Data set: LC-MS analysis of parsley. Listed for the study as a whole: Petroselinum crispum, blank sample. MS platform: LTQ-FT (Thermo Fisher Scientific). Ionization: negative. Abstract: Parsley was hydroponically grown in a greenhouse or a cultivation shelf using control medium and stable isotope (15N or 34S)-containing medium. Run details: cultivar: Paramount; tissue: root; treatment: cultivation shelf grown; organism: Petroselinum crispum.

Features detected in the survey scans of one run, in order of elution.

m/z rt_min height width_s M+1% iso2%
706.2415 12.45 1.7e4 12 - -
566.1666 12.48 4.4e4 14 - -
345.1039 12.48 2.8e4 20 - -
566.1724 12.48 2.7e4 12 - -
564.1424 12.48 2.4e4 12 - -
732.2525 12.48 1.5e4 8 - -
1206.2632 12.48 1.5e4 10 - -
702.0907 12.48 1.5e4 14 - -
566.1776 12.48 1.4e4 12 - -
727.2150 12.51 6.9e4 14 25 -
768.0609 12.51 2.2e4 17 - -
113.2332 12.51 2.2e4 10 - -
567.1489 12.51 2.1e4 10 - -
1009.2265 12.51 1.4e4 14 - -
667.1936 12.51 1.4e4 10 - -
598.1481 12.51 1.3e4 8 - -
1198.2818 12.51 1.3e4 7 - -
1173.3818 12.54 5.8e4 10 41 -
165.0400 12.54 3.5e4 16 - -
694.1084 12.54 2.2e4 17 - -
1274.3345 12.54 1.6e4 8 - -
711.2203 12.56 6.7e4 23 26 -
770.1610 12.56 5.1e4 15 30 -
331.0882 12.56 3.5e4 10 - -
375.1144 12.59 2.4e4 21 - -
780.1683 12.59 1.7e4 17 - -
165.0404 12.62 2.8e4 20 - -
509.1725 12.65 4.5e4 26 20 -
327.1271 12.65 1.8e4 13 - -
339.0740 12.68 6.7e4 10 12 -
355.1053 12.68 3.9e4 12 - -
207.0510 12.68 1.7e4 13 - -
338.0778 12.68 1.6e4 10 - -
507.0720 12.71 3.7e4 12 - -
353.0896 12.71 2.6e4 12 13 -
519.1794 12.71 1.6e4 12 - -
309.0634 12.73 1.4e4 12 - -
551.1832 12.76 2.0e4 17 30 -
475.0456 12.76 1.6e4 5 - -
811.2358 12.76 1.6e4 14 31 -
519.1568 12.76 1.5e4 10 - -
227.0772 12.79 4.5e4 21 10 -
650.1186 12.79 3.5e4 7 - -
748.2380 12.79 2.8e4 5 - -
606.0079 12.79 1.9e4 5 - -
376.1098 12.79 1.3e4 17 - -
1009.2263 12.79 1.3e4 7 - -
859.2801 12.82 7.1e4 7 26 -
517.1637 12.82 6.5e4 9 - -
716.2105 12.82 6.1e4 7 - -
439.0763 12.82 5.9e4 11 - -
439.0859 12.82 5.3e4 9 - -
951.3059 12.82 5.2e4 7 - -
579.1781 12.82 4.7e4 9 24 -
565.1626 12.82 3.7e4 9 - -
781.1866 12.82 3.2e4 7 - -
639.1993 12.82 3.1e4 7 - -
521.1727 12.82 2.4e4 7 - -
274.1045 12.82 2.3e4 11 - -
1074.3278 12.85 5.6e4 6 103 -
719.2019 12.85 5.4e4 58 25 -
773.2205 12.85 5.3e4 7 - -
1241.4027 12.85 4.5e4 8 62 -
1245.8928 12.85 4.0e4 6 - -
903.7700 12.85 3.7e4 6 - -
487.1784 12.85 3.4e4 7 - -
1431.4578 12.85 2.8e4 17 - -
181.0719 12.85 2.0e4 19 - -
434.1152 12.85 1.9e4 9 - -
563.1467 12.85 1.3e4 13 - -
614.1788 12.88 1.8e4 13 - -
325.1634 12.91 1.3e4 11 - -
746.2008 12.94 4.5e4 32 - -
614.1895 12.94 3.3e4 15 - -
690.9621 12.94 3.1e4 11 - -
552.7725 12.94 2.9e4 11 - -
1381.8884 12.94 2.5e4 13 - -
404.0888 12.94 2.1e4 17 - -
562.5157 12.94 2.0e4 45 - -
482.4276 12.94 1.6e4 16 - -
564.7246 12.94 1.5e4 22 - -
405.6227 12.94 1.4e4 19 - -
745.5471 12.94 1.4e4 47 - -
405.3183 12.94 1.4e4 22 - -
519.2150 12.97 5.8e4 37 28 -
562.0763 12.97 5.1e4 30 - -
516.9756 12.97 5.1e4 17 - -
1124.1287 12.97 4.5e4 47 - -
481.1367 12.97 3.7e4 42 - -
1122.3754 12.97 3.6e4 49 - -
847.0757 12.97 3.2e4 44 - -
610.5713 12.97 3.1e4 44 - -
518.8405 12.97 2.9e4 49 - -
483.7254 12.97 2.7e4 22 - -
387.1075 12.97 2.6e4 19 - -
845.0865 12.97 2.3e4 32 - -
613.6959 12.97 2.3e4 37 - -
559.4534 12.97 2.3e4 32 - -
729.1788 12.97 1.8e4 21 - -
480.8153 12.97 1.7e4 42 - -
480.1730 12.97 1.7e4 35 - -
1129.4233 12.97 1.7e4 42 - -
957.1367 12.97 1.5e4 52 - -
387.1061 12.97 1.5e4 13 - -
404.1117 13.01 6.6e4 22 20 53
517.7207 13.01 6.4e4 49 - -
750.2112 13.01 6.3e4 45 - -
614.7445 13.01 6.3e4 47 - -
612.6509 13.01 5.4e4 49 - -
404.0955 13.01 5.2e4 22 21 -
560.3255 13.01 4.4e4 49 - -
518.4666 13.01 3.0e4 40 - -
482.1040 13.01 2.7e4 44 - -
1343.9038 13.01 2.6e4 45 - -
479.8534 13.01 2.6e4 45 - -
697.2050 13.01 2.6e4 33 - -
519.5898 13.01 2.4e4 42 74 -
518.0934 13.01 2.3e4 44 - -
404.1182 13.01 2.0e4 19 - -
402.0890 13.01 1.9e4 30 - -
404.0864 13.01 1.9e4 19 - -
733.2413 13.01 1.8e4 29 - -
404.1228 13.01 1.6e4 23 - -
731.2138 13.01 1.3e4 21 - -
404.0297 13.01 1.3e4 13 - -
404.1261 13.01 1.3e4 21 - -
402.8973 13.01 1.3e4 19 - -
404.0803 13.01 1.3e4 17 - -
561.1996 13.04 5.0e4 51 - -
673.2266 13.04 4.6e4 42 - -
677.0274 13.04 4.3e4 44 - -
614.1691 13.04 4.0e4 9 - -
690.9385 13.04 3.9e4 19 - -
675.7556 13.04 3.5e4 45 - -
535.1519 13.04 3.1e4 24 - -
846.0795 13.04 2.8e4 51 - -
789.6385 13.04 2.6e4 19 - -
1105.4844 13.04 2.4e4 30 - -
145.8491 13.04 2.3e4 13 - -
686.2337 13.04 2.0e4 22 - -
751.7788 13.04 2.0e4 42 - -
611.6093 13.04 1.9e4 45 - -
345.4735 13.04 1.8e4 23 - -
387.1203 13.04 1.8e4 28 - -
840.1526 13.04 1.6e4 47 - -
325.1495 13.04 1.5e4 17 - -
1028.3507 13.04 1.3e4 21 - -
516.7283 13.04 1.3e4 26 - -
404.1205 13.04 1.3e4 22 - -
733.1925 13.04 1.3e4 21 - -
448.5409 13.04 1.3e4 15 - -
562.9558 13.07 7.1e4 49 - -
748.6500 13.07 4.7e4 47 - -
207.0512 13.07 3.2e4 45 - -
483.0748 13.07 3.0e4 49 - -
674.4887 13.07 2.9e4 42 - -
615.7966 13.07 2.8e4 49 - -
560.7624 13.07 2.6e4 44 - -
729.1914 13.07 2.5e4 24 - -
671.9690 13.07 2.4e4 44 - -
966.1327 13.07 2.3e4 47 - -
729.2618 13.07 2.2e4 26 - -
481.7811 13.07 2.0e4 42 - -
750.9938 13.07 1.9e4 44 - -
480.7085 13.07 1.6e4 34 - -
368.5008 13.07 1.6e4 42 - -
960.9708 13.07 1.4e4 35 - -
520.9688 13.07 1.3e4 51 - -
404.0962 13.10 5.3e4 13 21 -
672.2002 13.10 4.5e4 19 - -
563.8379 13.10 4.3e4 45 - -
1127.6519 13.10 4.1e4 47 - -
729.2539 13.10 4.0e4 24 - -
1125.8877 13.10 3.3e4 47 - -
729.2021 13.10 3.1e4 24 45 -
844.0944 13.10 1.8e4 40 - -
681.2098 13.10 1.7e4 31 - -
518.5912 13.10 1.6e4 34 - -
729.1808 13.10 1.5e4 13 - -
685.2308 13.13 5.2e4 26 - -
690.9537 13.13 3.5e4 9 - -
614.1805 13.13 3.5e4 13 - -
757.2256 13.13 2.2e4 17 - -
225.0615 13.13 1.6e4 31 - -
746.1886 13.13 1.6e4 22 - -
1015.3197 13.13 1.5e4 11 - -
549.1584 13.13 1.4e4 11 - -
368.5088 13.13 1.4e4 11 - -
481.5662 13.13 1.3e4 27 - -
389.1186 13.16 7.1e4 26 - -
227.0773 13.16 4.3e4 26 - -
426.1256 13.16 2.4e4 22 - -
502.4999 13.16 1.7e4 17 - -
1109.3807 13.16 1.6e4 30 - -
1367.4635 13.19 6.5e4 24 58 33
727.2152 13.19 6.2e4 28 36 -
1074.3275 13.19 5.4e4 25 107 -
145.8491 13.19 2.7e4 11 - -
689.1894 13.19 2.6e4 11 - -
683.2095 13.19 2.0e4 20 - -
